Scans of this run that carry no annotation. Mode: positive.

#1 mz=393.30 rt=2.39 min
102.44|157
111.08|128
149.03|248
167.08|137
187.11|243
233.16|133
318.22|121
357.20|119
391.29|121
393.21|999

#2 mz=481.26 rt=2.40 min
101.00|84
132.99|62
158.96|75
160.11|65
172.10|122
239.00|70
281.04|75
286.07|76
481.26|999
481.44|76

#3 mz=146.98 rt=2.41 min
74.18|62
103.96|796
105.95|410
121.97|999
123.97|880
125.52|59
131.96|387
132.97|92
133.96|553
144.99|62

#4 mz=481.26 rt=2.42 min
151.00|62
172.09|59
216.92|65
254.10|190
289.19|75
313.14|64
324.16|64
367.22|70
481.26|999
481.65|61

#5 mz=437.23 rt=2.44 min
158.08|123
168.95|68
191.02|74
316.19|65
316.97|82
317.21|73
325.47|83
381.23|71
435.27|64
437.24|999

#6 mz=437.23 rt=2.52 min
82.65|72
161.14|71
302.17|73
315.19|93
337.47|70
391.14|72
394.24|85
435.21|95
437.19|104
437.23|999

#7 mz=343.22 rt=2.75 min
47.11|76
145.99|89
164.23|89
255.12|79
256.40|75
297.30|72
341.23|180
341.27|999
343.22|104
343.27|141

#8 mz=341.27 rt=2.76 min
102.09|136
137.10|83
149.13|84
163.08|137
172.00|86
185.10|82
201.08|77
341.20|202
341.22|107
341.27|999

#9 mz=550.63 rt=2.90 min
107.09|51
172.10|74
328.23|55
360.81|60
375.13|52
381.16|65
487.21|52
550.53|59
550.63|999
550.70|80

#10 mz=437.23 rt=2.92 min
54.68|77
123.12|70
139.08|87
141.56|71
267.08|76
303.12|88
435.22|123
435.27|102
437.18|89
437.24|999

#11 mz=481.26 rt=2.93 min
60.95|79
184.89|73
209.10|75
220.10|76
419.18|83
478.32|112
479.24|92
481.21|83
481.26|999
481.42|114

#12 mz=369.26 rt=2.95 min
102.09|76
129.07|83
135.12|121
161.14|106
267.20|90
287.12|80
323.20|83
327.23|183
329.22|84
369.26|999

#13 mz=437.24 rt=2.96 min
111.03|76
158.99|79
184.89|159
212.06|79
226.89|72
240.08|93
270.31|72
393.30|77
398.20|74
437.24|999

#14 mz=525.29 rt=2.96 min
121.10|106
144.14|104
185.89|123
285.15|106
319.85|108
323.07|108
522.60|357
522.72|128
523.60|170
525.29|999

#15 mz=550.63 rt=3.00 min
172.10|66
184.89|125
193.01|83
240.08|81
298.35|82
299.36|67
503.08|68
548.39|66
550.37|79
550.63|999

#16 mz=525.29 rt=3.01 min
154.13|80
166.01|88
193.47|109
253.87|88
256.91|94
478.82|95
522.60|172
523.27|91
523.60|179
525.29|999

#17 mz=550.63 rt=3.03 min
95.09|54
172.10|76
184.89|53
192.06|57
298.35|101
317.14|78
318.18|61
481.26|57
550.38|77
550.63|999

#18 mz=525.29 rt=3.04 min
184.89|206
200.86|102
240.09|142
252.88|127
258.82|89
319.25|133
346.79|94
522.60|135
523.59|179
525.29|999

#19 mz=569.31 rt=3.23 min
73.61|104
103.98|97
217.12|97
285.31|103
292.08|92
388.95|92
401.06|100
438.30|118
569.31|999
569.39|116

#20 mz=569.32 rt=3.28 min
184.89|274
238.13|129
262.06|132
347.19|153
350.82|130
502.28|119
553.72|125
567.30|121
569.31|999
569.39|173

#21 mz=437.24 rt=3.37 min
152.95|162
158.09|134
232.10|112
232.93|105
238.17|105
378.76|112
402.75|103
418.75|108
435.49|107
437.23|999

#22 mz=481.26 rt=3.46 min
67.94|96
101.06|78
203.02|77
235.90|118
261.88|102
381.56|97
399.96|97
421.19|84
479.24|78
481.26|999

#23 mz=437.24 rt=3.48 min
55.99|68
194.20|75
250.89|104
276.87|68
367.80|81
372.19|72
394.03|66
396.47|67
437.18|73
437.23|999

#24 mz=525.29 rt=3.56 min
114.15|59
209.14|68
239.12|64
246.05|75
329.41|64
355.68|64
365.27|61
453.24|62
525.18|62
525.29|999

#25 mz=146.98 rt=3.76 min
103.96|669
105.96|274
116.48|153
121.97|594
123.97|999
131.96|515
131.98|126
133.96|409
134.92|239
138.94|118

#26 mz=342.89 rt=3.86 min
100.93|316
118.94|297
134.96|999
142.95|578
146.94|325
152.97|288
190.87|314
214.86|301
232.87|353
294.88|314

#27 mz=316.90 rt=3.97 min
134.98|239
150.95|147
162.97|999
176.91|154
180.99|347
194.89|184
194.93|134
199.00|156
212.86|140
212.91|233

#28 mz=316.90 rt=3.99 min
134.96|123
158.92|116
162.97|999
180.91|137
180.99|584
194.89|173
194.95|121
198.99|162
212.90|172
240.99|115

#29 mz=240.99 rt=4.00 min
49.10|77
102.93|113
134.96|185
134.98|109
150.05|80
151.07|86
162.97|999
164.97|89
177.06|87
180.98|519

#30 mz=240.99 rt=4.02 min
103.58|72
116.97|78
134.98|167
137.97|70
147.95|92
153.11|68
154.07|74
162.97|999
180.91|78
180.98|536

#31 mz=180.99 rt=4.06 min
59.19|105
97.97|999
98.90|118
100.93|124
101.01|215
113.97|274
118.94|197
134.96|169
141.96|186
150.96|113

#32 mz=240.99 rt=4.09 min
116.97|72
134.98|225
147.95|77
151.92|56
152.99|60
162.97|999
163.98|105
164.97|131
180.98|506
198.99|64

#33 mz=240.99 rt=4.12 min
71.32|66
100.94|67
116.97|83
134.98|253
146.14|64
147.95|96
162.97|999
164.97|82
180.98|852
198.99|304

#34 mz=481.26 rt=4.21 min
134.96|120
162.98|109
180.98|164
188.94|143
261.94|113
335.94|124
341.23|126
359.24|129
441.82|117
481.26|999

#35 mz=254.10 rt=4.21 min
102.93|109
120.94|87
132.96|115
133.96|103
134.96|999
152.97|93
161.89|96
163.88|121
178.95|143
196.96|105

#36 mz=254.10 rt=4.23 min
132.96|214
134.96|999
150.95|162
168.96|122
172.10|108
176.91|174
176.95|123
178.91|195
178.95|108
196.96|267

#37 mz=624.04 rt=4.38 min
393.97|39
455.99|45
477.99|64
540.01|145
558.02|53
622.03|999
624.04|30

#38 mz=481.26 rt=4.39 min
61.29|128
142.95|124
162.98|135
202.90|193
214.91|131
222.98|126
365.83|138
391.29|128
403.35|129
481.26|999

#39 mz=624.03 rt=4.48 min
393.97|49
455.99|33
475.99|45
477.99|60
540.01|137
558.02|50
622.03|999

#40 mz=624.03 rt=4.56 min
393.97|72
413.98|33
477.99|52
540.01|129
558.01|40
622.03|999

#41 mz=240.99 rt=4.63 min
112.08|136
132.97|115
134.98|175
139.00|112
151.87|113
152.99|170
161.07|121
162.81|115
162.97|999
180.99|457

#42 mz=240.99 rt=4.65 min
134.96|230
150.95|275
152.99|250
159.96|124
162.97|928
163.02|124
163.95|131
164.97|182
180.98|999
199.00|270

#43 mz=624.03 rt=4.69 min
393.97|31
476.00|38
477.99|63
540.01|113
558.01|46
622.03|999
624.03|30

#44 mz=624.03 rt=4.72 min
393.97|41
475.99|54
477.99|70
540.01|129
558.02|63
622.03|999

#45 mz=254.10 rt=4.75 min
101.92|127
102.93|124
103.90|100
119.93|139
132.96|213
133.96|100
134.96|999
152.97|369
180.94|116
196.96|124

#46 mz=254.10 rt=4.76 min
118.02|107
126.51|128
132.94|152
132.96|272
134.96|999
150.96|231
152.97|326
176.91|127
178.94|134
196.96|222

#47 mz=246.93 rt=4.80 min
140.99|234
141.02|219
153.89|999
155.89|390
168.92|488
170.92|384
171.91|292
173.90|183
186.93|215
189.92|196

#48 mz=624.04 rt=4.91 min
393.97|32
475.99|32
477.99|47
540.01|170
558.02|54
622.03|999
624.03|33

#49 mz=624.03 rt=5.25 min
393.97|46
455.98|34
475.99|48
477.99|58
540.01|167
558.01|67
622.03|999

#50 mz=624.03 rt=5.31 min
393.97|33
413.98|31
455.99|46
477.99|39
540.01|142
558.02|37
622.03|999
624.03|35

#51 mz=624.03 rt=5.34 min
351.96|33
393.97|32
455.99|42
476.00|33
477.99|56
540.01|129
558.02|52
622.03|999
624.03|40

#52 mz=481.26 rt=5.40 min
180.99|19
231.08|19
248.87|18
254.10|28
359.25|28
365.95|22
372.72|18
437.80|25
441.22|18
481.26|999

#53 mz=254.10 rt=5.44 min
120.94|204
132.96|120
134.96|999
135.02|113
150.95|247
152.97|149
172.10|310
172.13|103
176.91|114
178.95|321

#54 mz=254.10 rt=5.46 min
132.96|213
134.96|999
150.95|155
152.97|196
161.88|149
172.10|254
176.91|382
178.91|184
178.95|222
196.96|227

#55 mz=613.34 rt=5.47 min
172.12|123
192.01|138
254.10|115
259.09|121
306.03|136
392.61|136
475.12|115
475.35|123
547.73|119
613.34|999

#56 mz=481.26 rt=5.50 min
127.04|100
180.98|90
288.83|91
289.00|95
317.06|99
335.47|98
341.24|95
343.65|113
419.23|104
481.26|999

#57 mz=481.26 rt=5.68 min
134.93|119
195.40|128
207.02|121
225.11|135
226.90|126
253.91|137
268.91|119
279.90|124
359.25|173
481.26|999

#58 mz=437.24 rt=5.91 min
71.12|151
150.95|163
152.95|151
162.97|123
172.10|165
185.03|129
327.99|121
329.95|115
437.16|200
437.23|999

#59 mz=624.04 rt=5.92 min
331.95|35
393.97|39
455.99|35
475.99|52
477.99|63
540.01|133
558.01|46
622.03|999

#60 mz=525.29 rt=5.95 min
158.08|71
172.10|62
172.14|85
216.00|56
262.99|59
328.94|56
391.89|58
399.84|59
431.53|64
525.29|999

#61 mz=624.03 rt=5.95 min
393.97|34
455.99|31
475.99|40
477.99|56
540.01|125
558.02|59
622.03|999

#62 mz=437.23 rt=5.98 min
130.09|92
159.87|101
173.52|93
199.00|101
216.03|102
235.14|101
320.00|99
333.92|95
376.97|96
437.24|999

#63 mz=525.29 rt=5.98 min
245.92|107
254.10|143
255.12|95
265.14|95
293.13|104
340.08|100
377.60|93
400.08|93
432.98|101
525.29|999

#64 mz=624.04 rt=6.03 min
331.95|34
393.97|51
415.97|41
455.99|40
475.99|33
477.99|71
540.01|156
558.02|54
622.03|999
624.03|39

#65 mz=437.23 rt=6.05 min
154.95|128
162.98|128
180.99|124
269.49|120
275.12|130
299.91|114
301.13|213
390.19|155
417.22|114
437.24|999

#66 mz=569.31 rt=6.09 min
231.14|145
238.98|137
263.96|124
356.98|130
391.14|212
396.02|143
406.55|137
457.81|147
530.18|124
569.31|999

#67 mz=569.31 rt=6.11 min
194.98|87
216.97|88
233.11|94
240.09|87
254.10|89
305.93|83
413.02|88
451.16|83
496.11|110
569.32|999

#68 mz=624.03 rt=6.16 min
393.97|41
413.97|31
455.99|47
475.99|35
477.99|66
540.00|139
558.02|43
622.03|999
624.03|30

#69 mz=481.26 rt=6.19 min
122.88|79
164.93|80
172.10|102
213.05|80
263.17|90
326.58|107
359.25|181
360.14|82
393.21|79
481.26|999

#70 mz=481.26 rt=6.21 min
172.10|133
186.10|84
192.45|83
212.09|94
218.88|79
254.10|119
324.99|84
392.25|92
479.25|94
481.26|999

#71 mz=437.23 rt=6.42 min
132.99|113
142.96|113
177.97|132
205.01|125
214.30|129
238.45|142
304.29|129
435.34|111
437.19|146
437.24|999

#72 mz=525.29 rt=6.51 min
72.24|72
173.10|79
184.89|75
213.17|71
243.08|71
254.78|76
472.79|72
498.15|93
522.59|180
525.29|999

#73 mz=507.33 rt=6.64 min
103.04|87
147.08|76
171.07|82
172.10|180
194.10|87
237.08|92
252.89|82
259.16|80
291.18|74
507.33|999

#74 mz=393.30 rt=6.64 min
77.08|125
149.02|170
167.12|122
168.04|217
192.99|125
314.13|134
347.29|122
391.28|145
393.21|999
393.30|202

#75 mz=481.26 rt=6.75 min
109.10|69
144.03|71
172.10|69
327.23|80
343.22|75
405.28|70
425.34|86
445.79|79
481.26|999
481.32|137

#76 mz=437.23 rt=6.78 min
45.70|77
121.11|75
158.95|106
167.99|76
184.89|188
213.07|77
261.07|79
338.12|79
437.24|999
437.29|117

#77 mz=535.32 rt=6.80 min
148.90|102
155.15|97
172.10|106
179.02|102
274.32|97
282.28|281
431.41|114
481.25|104
532.38|117
535.33|999

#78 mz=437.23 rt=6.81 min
109.35|97
150.02|82
163.09|75
163.15|77
172.09|84
211.03|83
212.10|86
318.15|82
401.00|99
437.24|999

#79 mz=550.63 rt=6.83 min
65.22|51
156.61|49
182.10|51
186.81|50
298.34|71
373.17|55
382.15|49
501.42|50
548.61|54
550.63|999

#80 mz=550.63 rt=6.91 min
53.08|56
151.09|55
164.12|52
173.13|55
254.10|123
298.35|65
315.81|58
481.26|53
550.54|57
550.63|999

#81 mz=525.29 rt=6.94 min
95.09|201
97.10|123
148.99|134
184.89|267
252.88|117
257.28|123
439.03|121
522.60|324
523.60|157
525.29|999

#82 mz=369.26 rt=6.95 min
95.15|89
129.05|95
148.05|95
157.07|92
169.08|113
184.89|492
195.36|87
289.12|89
293.69|87
369.26|999

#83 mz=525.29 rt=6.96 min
88.74|89
130.03|106
163.15|80
172.10|91
184.89|107
428.11|97
522.60|242
523.48|87
523.60|104
525.29|999

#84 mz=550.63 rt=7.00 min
148.98|54
185.04|53
191.01|54
284.12|63
298.34|54
314.09|57
462.47|55
468.17|52
481.26|86
550.63|999

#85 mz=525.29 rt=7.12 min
132.11|80
184.90|83
252.88|89
397.85|101
522.59|153
523.30|81
523.60|135
525.29|999
525.35|87
525.42|103

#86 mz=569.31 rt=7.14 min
107.97|84
185.90|81
226.95|141
340.33|100
343.23|90
569.31|999
569.38|96
569.39|127
569.42|85
569.57|84

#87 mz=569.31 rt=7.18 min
133.10|122
158.96|181
163.15|115
184.89|210
226.95|111
314.93|119
345.87|115
369.02|144
483.79|108
569.31|999

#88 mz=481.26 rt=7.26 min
101.37|67
140.06|62
162.63|70
181.59|67
184.89|146
222.70|57
231.09|59
233.14|59
470.76|59
481.26|999

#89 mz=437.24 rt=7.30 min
62.49|73
113.09|73
115.97|71
145.28|79
152.95|91
155.04|98
158.08|76
199.96|120
396.46|80
437.24|999

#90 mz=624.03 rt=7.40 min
393.97|76
413.98|39
415.97|30
455.99|32
475.99|57
477.99|82
540.01|183
558.01|72
622.03|999
624.03|56

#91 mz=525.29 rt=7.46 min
148.98|78
158.15|106
200.94|86
252.01|81
254.10|122
283.17|86
283.34|80
363.26|83
503.31|106
525.29|999

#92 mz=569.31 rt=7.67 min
172.10|88
258.89|88
260.82|101
269.92|94
282.83|94
288.84|88
379.92|89
417.03|88
481.56|88
569.31|999

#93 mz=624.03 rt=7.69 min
477.99|54
540.01|132
558.02|63
622.03|999

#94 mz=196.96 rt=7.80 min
102.93|307
109.96|132
130.47|129
132.94|120
134.96|999
142.01|127
142.95|114
150.06|114
150.95|220
154.97|157

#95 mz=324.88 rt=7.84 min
134.96|999
142.86|174
168.91|190
170.87|349
172.86|575
188.88|268
190.88|228
224.90|236
246.87|198
280.89|244

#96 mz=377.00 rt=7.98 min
134.96|999
142.95|424
144.95|529
146.95|443
146.99|297
152.97|438
178.95|991
196.96|596
212.86|295
258.85|291

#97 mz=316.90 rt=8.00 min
70.34|101
118.94|143
146.94|114
162.97|999
180.98|755
196.11|100
196.89|121
230.92|123
254.85|118
273.02|106

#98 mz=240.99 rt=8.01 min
60.34|126
116.97|140
134.96|180
134.98|170
142.16|171
162.98|999
180.99|536
181.90|124
183.00|119
198.99|152

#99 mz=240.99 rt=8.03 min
98.98|112
116.97|100
118.93|84
119.98|91
134.98|261
153.08|111
157.95|84
162.97|999
163.98|138
180.98|519

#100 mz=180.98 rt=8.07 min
97.97|999
100.90|120
102.93|112
113.96|200
118.95|161
119.94|111
128.94|117
134.96|231
141.96|149
158.95|121

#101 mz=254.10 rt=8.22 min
134.96|999
150.95|142
152.97|119
161.89|164
170.91|102
176.91|199
178.91|173
178.95|161
194.92|105
196.96|105

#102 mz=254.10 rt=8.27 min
132.91|100
134.96|999
150.95|200
152.97|197
161.89|180
176.91|265
178.95|139
182.54|107
194.92|147
196.96|109

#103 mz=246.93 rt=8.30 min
153.89|999
162.98|154
168.92|846
168.99|171
170.91|292
171.91|342
173.90|149
186.93|474
188.92|163
189.91|148

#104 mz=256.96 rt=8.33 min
132.94|92
132.96|90
134.96|999
135.96|98
136.95|113
152.97|128
161.89|72
162.98|90
163.88|85
178.95|74

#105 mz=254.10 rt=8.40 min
133.96|130
134.88|96
134.96|999
152.97|128
157.71|99
161.89|186
172.10|92
176.91|98
178.95|162
196.96|224

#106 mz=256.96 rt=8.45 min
101.95|98
102.93|88
133.96|96
134.96|999
135.96|118
152.97|134
160.95|113
178.91|88
178.95|158
179.96|93

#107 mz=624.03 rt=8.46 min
393.97|43
455.99|35
475.99|44
477.99|54
540.01|113
558.02|48
622.03|999

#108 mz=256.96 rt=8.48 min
120.94|83
132.96|68
134.96|999
135.96|79
150.95|132
152.97|119
161.89|68
178.91|123
178.95|88
198.91|69

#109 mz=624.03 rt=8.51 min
331.96|31
393.97|41
475.99|48
477.99|52
540.00|159
558.02|54
622.03|999

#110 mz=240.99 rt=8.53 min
77.74|114
134.98|187
148.96|105
158.08|106
160.46|111
162.97|999
163.98|179
164.97|119
180.98|567
182.98|207

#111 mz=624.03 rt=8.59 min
393.97|44
415.97|31
475.99|39
477.99|52
540.01|149
541.01|31
558.02|56
622.03|999
624.03|33

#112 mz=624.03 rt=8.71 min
393.97|38
413.98|41
455.99|33
475.99|42
477.99|72
540.01|132
558.02|42
622.03|999
624.03|36

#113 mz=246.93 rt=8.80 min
135.02|141
153.89|999
155.89|259
159.01|164
168.92|515
168.99|144
170.92|215
171.90|335
186.93|354
188.93|177

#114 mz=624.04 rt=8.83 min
393.97|44
415.97|38
455.99|39
475.99|47
477.99|73
540.01|186
558.02|48
622.03|999
624.03|36

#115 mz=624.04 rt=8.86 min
393.97|47
455.99|36
477.99|50
540.00|138
558.01|50
622.03|999

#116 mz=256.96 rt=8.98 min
132.94|50
132.96|109
133.96|44
134.96|999
135.96|80
136.95|144
150.95|68
152.97|248
178.95|124
196.96|95

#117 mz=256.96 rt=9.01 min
46.80|51
78.74|50
132.96|70
134.96|999
135.96|99
136.95|92
150.95|163
152.97|190
178.94|171
196.96|84

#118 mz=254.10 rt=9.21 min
132.96|104
133.96|110
134.96|999
150.95|192
152.97|163
153.00|149
158.96|103
168.97|112
172.10|94
178.94|141

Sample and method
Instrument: maXis
This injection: run type: blank
Project: Cave Bacteria Metabolic Profiling
Repository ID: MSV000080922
